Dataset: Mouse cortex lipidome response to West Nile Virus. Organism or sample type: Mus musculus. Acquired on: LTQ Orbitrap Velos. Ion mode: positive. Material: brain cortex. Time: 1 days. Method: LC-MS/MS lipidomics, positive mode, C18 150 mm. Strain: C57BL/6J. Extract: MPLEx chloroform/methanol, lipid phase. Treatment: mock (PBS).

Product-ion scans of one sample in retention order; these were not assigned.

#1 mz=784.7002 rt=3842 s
769.6268 3
768.0675 8
766.6956 22
742.9038 3
741.5499 10
739.6974 7
726.6188 7
725.5592 100
724.5488 3
722.6526 4
721.6143 17
686.7217 4
673.3782 4
643.9967 6
622.6652 13
621.8418 7
606.6136 11
605.7075 5
604.6873 47
603.5655 10
601.5383 7
479.4594 30
446.2906 6
435.1754 4
390.2663 7
315.2868 16
243.1313 7
184.1146 12

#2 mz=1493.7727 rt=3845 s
1297.2966 5
1268.5997 2
623.5015 18
597.4866 18
337.2718 11
311.2569 16
274.9687 100
263.2383 2
256.9578 13
237.2212 2
203.1786 5
195.0039 3
176.9916 3
147.1155 3
133.1006 3
123.1174 3
121.1011 4
119.0853 4
117.0703 2
109.1008 3
105.0701 3
95.0852 5
93.0697 4
91.0538 5

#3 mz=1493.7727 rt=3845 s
921.5461 8
897.5265 100
896.8787 12
895.5551 9
879.4248 5
873.5653 6
872.5148 4
871.4336 90
853.4806 4
847.4872 6
647.5361 3
623.5175 30
597.4783 25

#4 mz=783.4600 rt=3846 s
740.5638 11
724.4962 5
620.6058 2
600.5037 7
578.5222 5
185.0766 10
184.0731 100
164.0082 8
146.9816 9
120.9659 3

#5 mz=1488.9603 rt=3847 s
1471.1132 83
1470.0886 37
1445.0676 24
1436.4709 15
1366.2419 19
1261.0746 21
1234.7175 17
1233.7577 33
1207.7888 16
1197.0500 17
1122.0281 18
1072.7812 20
947.7872 18
925.6414 24
923.4948 27
918.2074 18
897.5791 44
893.5090 100
875.7036 74
874.4807 19
859.4971 24
850.4543 24
837.5262 19
739.4932 25
707.4397 26
696.5292 20
604.6421 19
522.4300 21

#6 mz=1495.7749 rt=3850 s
1477.9669 3
922.4683 3
921.4744 3
899.4524 23
898.4620 100
897.4774 73
896.5479 4
895.5588 2
880.5155 5
879.4164 6
874.6272 3
873.4321 19
872.4203 85
871.4474 71
854.4822 5
853.4683 3
848.5416 4
847.3658 3
625.4929 4
624.5228 21
623.5078 19
599.4615 3
598.5270 19
597.4755 18
337.3488 3

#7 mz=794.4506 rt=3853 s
776.6670 51
751.5372 15
740.7659 4
738.8982 10
735.6848 3
716.7616 5
708.6771 7
696.5233 11
653.6473 2
632.7535 61
628.6570 6
616.7591 17
615.3873 8
614.5435 100
602.6776 9
583.5759 2
528.4257 5
478.2621 4
475.3695 4
466.2533 6
368.0217 4
282.2527 7
264.2772 52

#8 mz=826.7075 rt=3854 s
809.3961 6
808.7450 16
798.2916 6
785.1694 5
783.5614 7
781.7098 3
767.7245 100
743.7899 6
728.8053 8
685.5096 4
673.7336 20
664.7494 6
652.6316 6
647.6830 6
646.8763 8
646.2577 3
643.8113 4
637.5983 3
571.6121 2
565.4480 3
542.2499 2
505.3657 3
504.3614 2
488.3220 2
461.2283 4
460.3106 3
385.4357 2

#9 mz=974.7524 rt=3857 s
956.8861 19
955.8020 100
946.6611 56
940.5861 23
937.9636 20
919.4927 15
913.8142 64
862.4998 14
838.9447 38
809.1432 13
791.5721 16
764.3372 15
700.8649 18
652.1237 44
634.4342 52
605.3374 11
578.7768 25
565.6436 63
564.9965 18
527.0520 13
523.4639 30
505.3726 23
451.6758 17
335.2245 11
278.9965 16
245.1257 23

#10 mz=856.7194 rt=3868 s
769.4783 3
284.2928 3
184.0730 100
167.9789 2

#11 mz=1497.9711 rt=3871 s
1480.0853 10
1479.0072 7
925.5481 8
924.4807 12
923.5509 14
901.6361 13
900.5294 41
899.5475 65
898.4971 100
897.5181 48
881.3531 7
875.4607 45
874.5868 86
873.4720 71
872.4623 31
871.6022 16
856.5253 10
848.4880 10
847.5580 9
626.6425 11
625.6678 16
624.5585 25
623.5278 18
601.6271 8
600.5502 26
599.5516 25
598.4493 13
597.4003 6

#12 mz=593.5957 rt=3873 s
593.5917 100
576.4734 2
575.6685 21
548.6976 37
533.4327 3
521.5019 7
509.7854 3
498.5836 2
495.4240 3
476.1851 3
453.4589 4
444.6829 2
340.7852 3
339.2502 2
337.2708 2
327.3476 9
326.3442 2
313.2708 2
312.0410 2
311.2404 4
310.2956 10
309.3012 57
267.2014 5
221.2079 3
183.1436 2
177.1406 2
169.1777 2
155.0716 3

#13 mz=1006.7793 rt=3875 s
989.0096 8
944.6661 3
864.8230 3
724.5553 3
628.4663 5
627.5455 100
599.5472 16
403.1747 4
402.2007 10
341.3854 5
269.2076 3

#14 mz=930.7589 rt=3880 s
912.8711 100
912.2031 67
881.9969 39
832.2917 20
807.6788 31
772.8988 23
765.9072 34
537.4644 20
507.4773 72

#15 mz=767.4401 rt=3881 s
751.6405 29
750.6160 39
749.6050 86
724.6935 28
723.8108 24
695.7479 16
683.8551 8
669.5001 100
664.1138 14
660.8766 7
647.8109 16
627.3909 26
626.6677 62
625.5618 31
621.7412 30
605.6320 37
589.6407 12
587.6436 32
586.6495 12
522.4175 7
515.2797 8
485.3768 22
480.4100 16
407.4414 6
389.4129 12
340.9083 11
297.2738 10
264.2324 24

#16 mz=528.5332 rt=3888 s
510.5003 100
493.3682 24
486.4595 25
482.3818 24
480.6957 35
472.3899 24
455.2458 29
454.3446 15
442.1836 22
439.3918 14
407.1693 12
374.3911 7
296.2218 6
263.1969 17
256.8387 16

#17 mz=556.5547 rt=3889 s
539.2809 37
538.5422 46
534.1025 16
526.3210 15
520.7559 93
515.8319 22
511.6104 19
498.3981 18
497.3311 37
494.3544 36
478.4120 21
466.2435 23
451.3537 22
449.5300 19
448.4747 100
447.7359 28
430.3530 13
412.2296 57
392.4363 25
388.3874 13
387.3301 15
384.2075 16
381.4008 20
365.1364 11
349.2138 12
275.1068 20
246.2636 20
227.2331 15

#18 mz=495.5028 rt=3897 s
441.4357 100
440.4483 34
439.2481 15
423.3763 4
421.4339 18
420.4345 5
405.4118 3
403.4782 4

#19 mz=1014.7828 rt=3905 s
630.5209 100
612.5106 5
550.5543 4
532.5443 84
514.5350 2
385.2732 13
310.3099 37
307.2996 5
282.2787 21
279.2677 9
145.1008 3
135.1166 4
133.1011 2
131.0853 3
121.1010 5
119.0854 3
117.0696 3
109.1010 3
107.0854 4
105.0698 3
97.1012 2
97.0647 4
95.0854 6
93.0698 5
91.0541 4

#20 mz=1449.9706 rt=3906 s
1424.6212 16
1407.0171 24
1391.0760 16
902.6514 31
900.5574 14
899.6558 35
876.6462 67
875.6666 29
874.5175 100
873.6573 63
872.4653 67
852.5222 55
851.4928 81
849.5223 27
848.5010 45
831.6338 23
825.3020 16
823.6107 30
822.6340 18
799.6179 13
797.8796 18
795.5663 26
603.6777 13
602.2296 19
598.5287 20
577.5500 13
575.4581 40
552.5026 19

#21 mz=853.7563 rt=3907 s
810.6079 9
808.2697 6
800.6901 6
749.0015 6
712.6283 75
690.6467 69
689.6219 6
684.2053 6
666.4600 6
627.1122 6
576.6641 6
573.4136 5
568.4411 6
349.4231 5
345.6683 5
326.3495 5
271.0932 7
256.9587 10
202.8133 6
200.1291 6
184.0739 13
179.0121 5
164.0079 100
120.9659 65
118.8953 6
94.8782 6
93.0068 6

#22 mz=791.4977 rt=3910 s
774.5874 3
764.5483 2
749.5627 2
738.7659 2
720.8440 6
712.6331 4
694.6615 3
651.6158 21
630.7246 23
614.7701 7
612.7290 100
610.8030 2
535.8970 2
381.3912 2
360.2004 3
342.1609 3
311.1878 4
264.2801 28
231.2260 2

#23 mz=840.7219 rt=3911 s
840.7181 100
823.6941 3
822.7063 33
814.8793 2
812.0996 4
804.9818 6
781.3060 11
778.9716 2
777.8103 8
753.5233 10
752.8621 2
747.5801 10
699.4813 3
698.6050 3
678.7935 9
660.4427 3
657.5759 2
655.7195 10
651.4041 3
621.5853 3
600.2842 3
582.0094 4
573.2252 2
455.5358 3
441.4148 7
328.3239 3
261.1821 2
184.0605 3

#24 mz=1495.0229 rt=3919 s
1477.1234 12
922.5386 11
921.5325 22
920.5601 26
919.5067 62
902.3962 23
901.3933 24
899.5529 8
898.5956 56
897.7148 64
897.0530 34
895.5134 17
894.4451 18
893.4165 48
880.5508 11
879.5723 23
876.4276 8
875.3718 32
872.4244 48
871.3369 100
869.5660 13
854.4026 11
853.4233 26
851.4449 11
624.6213 15
623.6160 17
598.4756 14
597.5275 21

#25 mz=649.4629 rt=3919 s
593.4675 41
592.4639 22
537.4175 3
536.4053 2
443.3414 70
442.3572 100
441.3765 35
387.2820 6
386.2872 11
385.2773 6
363.4110 3
349.2488 3
348.2393 7
347.2278 5

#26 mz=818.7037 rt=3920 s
746.6395 4
395.2711 3
185.0769 2
184.0729 100
124.9997 5

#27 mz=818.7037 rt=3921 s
818.7050 100
801.7078 6
800.8629 7
791.6117 2
754.9349 2
735.2292 2
720.8417 1
700.8953 2
674.8279 1
664.5190 2
651.5980 2
650.2347 3
632.5346 1
608.9800 2
604.6018 1
566.2441 5
522.4948 2
519.5708 2
494.7661 1
492.4351 3
477.7622 2
472.7308 1
449.6871 1
440.7053 2
437.2737 1
393.4116 3
341.2275 1
277.1897 1

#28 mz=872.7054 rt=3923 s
855.6283 2
854.7242 6
854.0999 4
845.2999 2
836.6146 3
816.4844 6
815.0077 3
785.5844 4
755.3613 2
638.4910 2
608.4658 5
599.6101 14
598.4496 17
588.6891 5
184.0079 100

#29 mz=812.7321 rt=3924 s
754.3577 94
753.3572 6
714.4536 2
627.5318 9
605.5491 15
423.3771 2
265.2705 4
264.2682 5
207.9975 78
186.0775 5
185.0764 14
184.0729 100
124.9984 3
120.9658 13
110.0208 3
95.0859 2

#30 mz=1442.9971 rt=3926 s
1345.9009 29
1080.6989 25
931.5126 100
891.0004 11
845.3424 60
815.2290 24
360.1435 6

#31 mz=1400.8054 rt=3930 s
755.3553 100
754.3578 21
753.3552 11

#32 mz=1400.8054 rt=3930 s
755.3655 100
754.3965 27
753.3661 16

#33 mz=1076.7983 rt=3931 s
1057.2300 26
1040.7982 71
1030.9073 59
1017.7699 100
1014.6256 36
877.0144 43
795.4143 79
737.4130 30
630.7599 34
623.6982 53
604.6089 53
568.2623 56
440.4872 79
391.1152 51
312.6652 63
305.2614 76

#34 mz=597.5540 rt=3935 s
580.4691 3
579.7537 7
541.2331 4
527.5421 3
504.0967 3
487.7192 3
448.2155 5
433.3496 7
406.3531 4
311.7906 3
311.1835 100
287.3261 3
275.2894 4
269.2331 9
255.1579 3
237.2517 3
232.9858 4
203.0144 7
201.2253 5
174.1896 2
171.1098 2
145.0222 2

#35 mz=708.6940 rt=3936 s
663.4539 14
653.1931 3
607.3895 78
551.3271 100
495.2646 57
470.8454 2
264.2675 6
236.1422 2
184.0730 3
173.1628 2
168.1413 2
166.9627 3
112.9572 2

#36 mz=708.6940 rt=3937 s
691.6796 13
690.7101 6
664.4918 8
663.4772 100
650.6804 10
632.5495 5
607.4810 4

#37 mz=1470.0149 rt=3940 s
1401.0934 6
1347.3234 13
1328.0311 20
924.0082 5
921.8090 35
920.3828 39
898.4067 15
895.7156 6
893.4218 100
876.3419 9
874.0084 39
872.7092 33
871.3519 8
869.3604 19
853.6304 20
851.4573 30
845.2488 23
843.4542 32
776.6095 8
775.7225 15
719.7085 4
717.7025 20
647.7307 20
599.5618 15
575.4784 7
549.5909 18
491.5065 28
334.8839 7

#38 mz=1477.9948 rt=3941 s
1460.2269 51
1459.1333 45
1434.7954 27
1415.9298 25
1413.2264 27
933.7731 43
904.6158 20
902.6082 58
901.6840 32
881.4187 23
877.5956 99
876.4709 100
875.5151 63
874.7401 42
859.6143 20
851.6627 25
849.4355 29
848.4382 40
845.8003 30
824.4083 21
809.4325 30
686.6797 38
684.5825 32
626.5204 31
602.7339 30
601.5865 37
558.3165 23
435.3162 29

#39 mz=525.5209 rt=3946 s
525.5262 100
518.1638 3
509.2209 4
508.2509 7
507.5191 17
470.0607 2
469.0476 8
455.4618 1
453.5050 18
381.1963 3
333.3722 1
323.2281 2
312.9185 1
269.0395 2
226.1601 1
217.1724 1
207.2069 3
197.1788 1
191.1922 1
183.8214 1
179.1250 3
163.1715 2
135.0869 2
131.0801 1

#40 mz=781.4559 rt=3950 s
779.2461 97
764.7991 25
763.7546 100
735.8224 42
722.5823 97
699.8066 56
658.6372 30
619.5044 55
603.0537 46
599.7495 40
575.2614 37
402.3927 19
389.4063 54
327.3524 42

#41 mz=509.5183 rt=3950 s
455.4391 100
454.5219 37
453.5188 3
437.4427 2
435.4049 20
434.4323 7
417.4171 5

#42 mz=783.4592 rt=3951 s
766.4426 64
765.7700 22
764.7510 4
724.5132 10
410.2498 3
409.4457 72
408.4076 38
407.4240 100
389.4721 37
342.0919 14
341.1198 10
340.0193 12
294.1793 4
291.3333 4
184.1312 4

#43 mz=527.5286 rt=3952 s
510.4259 11
509.5425 100
507.4657 3
491.8731 5
491.1901 6
484.2708 3
467.5658 7
455.5279 16
453.6881 3
440.3128 4
317.3368 3

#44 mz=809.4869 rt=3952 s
801.3763 31
792.7365 46
792.0264 57
791.2404 77
781.8800 42
778.3546 43
770.9204 25
766.5841 37
763.3346 14
757.8269 36
749.6837 23
746.3506 48
737.1106 31
647.7153 100
629.8011 31
628.6743 39
616.7693 64
571.2102 18
562.6414 61
553.5426 45
512.4849 40
412.1159 30
411.1719 34
184.0202 16

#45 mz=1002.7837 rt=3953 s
986.7147 15
985.0068 55
983.8030 100
955.8997 79
953.8868 62
947.3894 63
870.1082 57
803.6198 37
764.5297 57
758.6318 45
690.5358 71
617.6870 20
576.6899 41
523.3732 33
443.2592 30
417.2786 41
397.1179 51
209.1164 16

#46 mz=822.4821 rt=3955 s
804.8416 100
764.8313 22
747.5319 14
718.6887 79
715.4823 23
677.5975 18
660.7411 32
642.6974 33
641.7587 38
587.8737 9
570.3969 57
544.7725 18
539.3553 29
376.4254 43
357.3943 43

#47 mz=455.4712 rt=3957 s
413.4897 29
399.3326 76
383.3961 33
379.3584 34
371.2612 100
357.3793 73
351.3560 29
346.0284 29
343.2893 53
342.3692 38
327.3654 51
315.2457 60
300.2903 33
287.3104 57
286.2697 68
281.2198 52
273.2776 40
272.3353 37
259.3217 35
258.3173 46
252.2863 34
244.3031 46
243.1658 37
233.0978 31
200.2461 47
167.2121 29
164.1148 31
139.0154 44

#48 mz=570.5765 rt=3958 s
526.4212 6
437.4336 6
423.4187 58
369.3760 13
363.8017 6
286.7617 5
220.0748 5
185.1531 100
171.1386 8
131.1061 13
92.1074 5

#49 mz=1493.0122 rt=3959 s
1475.2024 57
1456.5602 52
1333.2405 29
1202.8762 31
1034.5890 35
945.7190 59
927.3253 36
918.6122 29
917.5443 64
899.5172 62
894.5520 59
891.6465 32
887.3802 49
877.5736 75
875.4720 32
873.6533 32
868.5793 36
867.6136 49
853.3065 52
850.5824 100
826.9645 30
743.6970 67
719.2109 35
644.5021 48
598.4233 72
595.2234 43
574.6785 79
539.0809 38

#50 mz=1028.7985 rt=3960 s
1012.9094 8
1011.3988 55
1009.9038 78
998.9751 43
998.1974 13
992.5844 16
990.1490 11
973.5903 57
972.7511 100
971.6583 12
969.9324 5
968.7024 17
955.5679 13
937.1588 11
879.6080 10
878.3782 45
868.5519 4
856.8125 5
808.5649 20
773.7218 15
762.1702 5
744.4723 24
644.3317 8
563.6266 12
401.3315 13
387.2714 9
262.1916 6
252.1092 6

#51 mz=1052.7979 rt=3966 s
1035.0876 8
1008.7369 5
993.8114 100
992.9561 22
909.1267 5
869.9052 21
868.7482 6
862.9620 3
766.5862 10
748.9343 5
636.4502 2
544.4192 5
526.4696 9
417.2827 2
